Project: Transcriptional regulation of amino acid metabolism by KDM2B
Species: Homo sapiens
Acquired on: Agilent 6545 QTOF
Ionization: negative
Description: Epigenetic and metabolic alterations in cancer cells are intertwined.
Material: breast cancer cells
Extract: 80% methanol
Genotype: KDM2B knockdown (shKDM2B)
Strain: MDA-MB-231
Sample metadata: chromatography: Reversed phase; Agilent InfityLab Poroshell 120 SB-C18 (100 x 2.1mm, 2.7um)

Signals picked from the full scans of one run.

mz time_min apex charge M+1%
206.0498 14.59 1.0e5 - -
433.0108 14.59 8.5e4 - -
661.0329 14.59 7.9e4 - -
621.0394 14.59 5.8e4 - -
374.9888 14.59 5.7e4 - -
128.9957 14.59 5.2e4 - -
645.0175 14.59 5.0e4 - -
675.0495 14.61 7.1e4 - -
465.0177 14.62 9.8e4 - -
679.0212 14.62 8.6e4 - -
497.0057 14.62 8.4e4 - -
645.0387 14.62 6.8e4 - -
470.9889 14.62 6.1e4 - -
649.0332 14.62 5.8e4 - -
406.9951 14.62 5.4e4 - -
464.3028 14.62 1.0e5 1 30
441.0982 14.63 2.3e5 1 31
315.1818 14.63 9.3e4 1 17
577.0314 14.63 8.6e4 - -
479.0149 14.63 7.2e4 - -
428.9983 14.63 6.8e4 - -
623.0353 14.63 5.1e4 - -
384.9922 14.63 4.8e4 - -
282.9813 14.64 7.4e4 - -
458.9899 14.64 6.5e4 - -
301.0120 14.64 5.5e4 - -
188.9322 14.64 5.3e4 - -
613.0316 14.65 7.8e4 - -
641.0256 14.65 4.8e4 - -
174.0232 14.66 3.5e5 - -
237.0377 14.66 2.1e5 - -
160.9755 14.66 4.8e4 - -
439.1191 14.67 1.1e5 1 36
553.0121 14.67 8.2e4 - -
693.0389 14.67 8.0e4 - -
296.6169 14.67 5.6e4 - -
619.0214 14.68 1.6e5 - -
543.0268 14.68 8.6e4 - -
459.0088 14.68 7.2e4 - -
603.0072 14.68 7.0e4 - -
